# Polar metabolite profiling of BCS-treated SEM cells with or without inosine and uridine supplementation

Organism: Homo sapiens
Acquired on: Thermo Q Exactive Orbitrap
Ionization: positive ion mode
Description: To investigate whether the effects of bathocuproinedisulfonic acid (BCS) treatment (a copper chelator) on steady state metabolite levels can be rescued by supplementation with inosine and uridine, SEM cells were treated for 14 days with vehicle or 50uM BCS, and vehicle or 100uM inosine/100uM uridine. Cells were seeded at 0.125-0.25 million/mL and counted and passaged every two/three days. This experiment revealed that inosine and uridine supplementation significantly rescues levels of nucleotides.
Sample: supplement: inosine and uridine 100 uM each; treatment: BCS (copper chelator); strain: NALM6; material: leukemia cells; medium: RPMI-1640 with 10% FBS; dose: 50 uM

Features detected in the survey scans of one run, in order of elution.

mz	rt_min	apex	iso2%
789.128	8.01	3.0e5	-
298.039	8.01	2.8e5	-
395.995	8.01	1.6e5	-
147.125	8.03	1.0e6	-
522.120	8.03	3.6e5	-
75.031	8.03	2.5e5	-
126.016	8.05	5.7e5	-
147.057	8.05	3.3e5	-
576.409	8.05	2.8e5	-
131.086	8.05	2.6e5	-
150.027	8.05	2.0e5	-
409.089	8.05	1.8e5	-
85.052	8.07	6.2e5	-
365.071	8.07	5.4e5	-
235.041	8.07	4.9e5	-
485.071	8.07	4.5e5	-
135.080	8.07	3.0e5	-
150.084	8.07	2.6e5	-
251.185	8.07	2.5e5	-
610.084	8.07	2.0e5	-
112.023	8.09	5.1e5	-
449.050	8.09	4.3e5	-
281.061	8.09	2.6e5	-
415.008	8.09	2.3e5	-
552.083	8.11	7.5e5	-
130.040	8.11	7.1e5	-
876.107	8.11	6.0e5	-
378.046	8.11	4.6e5	-
753.089	8.11	3.8e5	-
143.049	8.13	1.0e6	-
127.019	8.13	7.5e5	-
130.060	8.13	6.1e5	-
273.018	8.13	5.8e5	-
147.089	8.13	4.9e5	-
80.964	8.13	4.0e5	-
409.076	8.13	3.2e5	-
232.081	8.13	2.7e5	-
130.092	8.15	7.6e5	-
220.081	8.15	6.8e5	-
130.061	8.15	5.9e5	-
231.097	8.15	3.3e5	-
878.103	8.15	2.8e5	-
824.092	8.15	1.6e5	-
126.026	8.17	1.0e6	-
523.048	8.17	1.0e6	-
398.032	8.17	1.0e6	-
473.119	8.17	6.3e5	-
266.086	8.17	5.4e5	-
518.092	8.17	4.5e5	-
521.994	8.17	3.8e5	-
289.054	8.17	2.8e5	-
377.052	8.17	2.3e5	-
427.068	8.17	1.9e5	-
158.096	8.17	1.5e5	-
84.065	8.17	1.4e5	-
361.182	8.19	9.5e5	-
130.058	8.19	7.9e5	-
147.086	8.19	6.6e5	-
126.030	8.19	3.6e5	-
111.030	8.19	2.6e5	-
190.119	8.19	2.3e5	-
540.044	8.19	1.7e5	-
74.014	8.19	1.3e5	-
507.126	8.21	4.1e5	-
275.087	8.21	2.7e5	-
259.092	8.21	2.5e5	-
539.020	8.21	2.4e5	-
176.103	8.21	2.2e5	-
861.113	8.21	1.9e5	-
253.040	8.21	1.8e5	-
301.113	8.23	5.5e5	-
268.102	8.23	4.4e5	-
74.024	8.23	4.1e5	-
296.097	8.23	4.0e5	-
130.067	8.23	4.0e5	-
147.091	8.23	3.9e5	-
387.035	8.23	3.5e5	-
206.066	8.23	3.4e5	-
360.149	8.23	3.2e5	-
500.055	8.23	3.0e5	-
147.096	8.23	2.9e5	-
261.060	8.23	2.5e5	-
138.055	8.23	2.2e5	-
746.568	8.23	1.7e5	-
250.111	8.23	1.5e5	-
253.091	8.24	3.5e5	-
193.054	8.24	3.2e5	-
97.028	8.24	2.9e5	-
538.045	8.24	2.8e5	-
428.139	8.24	2.4e5	-
442.037	8.24	2.1e5	-
113.023	8.26	5.3e5	-
450.104	8.26	4.5e5	-
377.028	8.26	2.9e5	-
235.634	8.26	2.6e5	-
134.045	8.26	2.6e5	-
172.152	8.26	2.6e5	-
285.094	8.26	2.1e5	-
305.049	8.26	1.7e5	-
210.061	8.28	9.1e5	-
146.980	8.28	4.2e5	-
323.060	8.28	3.6e5	-
130.068	8.28	2.4e5	-
218.066	8.28	2.4e5	-
337.093	8.28	2.3e5	-
633.067	8.28	2.2e5	-
125.071	8.28	2.2e5	-
185.092	8.28	2.0e5	-
217.082	8.28	1.8e5	-
398.019	8.28	1.6e5	-
86.096	8.28	1.6e5	-
233.066	8.28	1.4e5	-
147.030	8.30	1.1e6	-
147.125	8.30	1.1e6	-
125.985	8.30	4.7e5	-
72.044	8.30	2.8e5	-
182.081	8.30	1.9e5	-
204.087	8.30	1.7e5	-
276.071	8.32	1.0e6	-
293.097	8.32	7.8e5	-
377.087	8.32	7.2e5	-
190.071	8.32	6.9e5	-
486.071	8.32	6.1e5	-
159.029	8.32	5.5e5	-
319.063	8.32	3.5e5	-
351.055	8.32	3.5e5	-
146.045	8.32	3.4e5	-
507.065	8.32	2.5e5	-
135.080	8.32	2.2e5	-
532.384	8.32	1.9e5	-
144.982	8.34	1.0e6	-
347.071	8.34	8.8e5	-
232.042	8.34	8.4e5	-
394.078	8.34	6.6e5	-
173.021	8.34	5.0e5	-
166.071	8.34	4.9e5	-
329.061	8.34	4.4e5	-
399.012	8.34	4.2e5	-
775.071	8.34	3.9e5	-
111.008	8.34	3.4e5	-
239.066	8.34	3.1e5	-
213.122	8.34	2.8e5	-
373.037	8.34	2.6e5	-
347.059	8.34	2.0e5	-
248.076	8.34	2.0e5	-
435.020	8.34	1.9e5	-
433.094	8.34	1.8e5	-
197.055	8.34	1.7e5	-
362.020	8.34	1.6e5	-
73.028	8.34	1.6e5	-
144.065	8.34	1.5e5	-
74.024	8.36	8.8e5	-
237.006	8.36	7.2e5	-
382.042	8.36	7.1e5	-
342.102	8.36	6.6e5	-
257.076	8.36	5.6e5	-
255.016	8.36	5.4e5	-
245.076	8.36	5.0e5	-
276.998	8.36	4.3e5	-
157.061	8.36	4.2e5	-
293.084	8.36	3.2e5	-
365.105	8.36	3.0e5	-
324.092	8.36	3.0e5	-
173.056	8.36	3.0e5	-
340.086	8.36	3.0e5	-
204.044	8.36	2.7e5	-
115.039	8.36	2.0e5	-
310.039	8.36	1.9e5	-
321.079	8.36	1.6e5	-
264.071	8.36	1.6e5	-
620.435	8.36	1.1e5	-
215.066	8.38	3.8e5	-
291.068	8.38	2.4e5	-
459.071	8.38	2.4e5	-
145.097	8.38	2.2e5	-
758.079	8.38	1.9e5	-
736.100	8.38	1.7e5	-
98.024	8.38	1.7e5	-
376.067	8.38	1.3e5	-
244.165	8.40	2.8e5	-
134.058	8.42	6.6e5	-
492.114	8.42	3.8e5	-
133.101	8.42	3.6e5	-
70.029	8.42	2.3e5	-
152.049	8.42	2.2e5	-
306.263	8.42	2.0e5	-
194.102	8.42	2.0e5	-
156.077	8.42	1.9e5	-
71.013	8.42	1.4e5	-
294.081	8.44	1.0e6	-
158.154	8.44	5.2e5	-
416.066	8.44	3.5e5	-
133.074	8.44	2.1e5	-
85.028	8.45	1.1e6	-
155.042	8.45	1.0e6	-
375.040	8.45	8.3e5	-
98.984	8.45	6.2e5	-
146.165	8.45	5.6e5	-
227.114	8.45	4.6e5	-
551.073	8.45	4.1e5	-
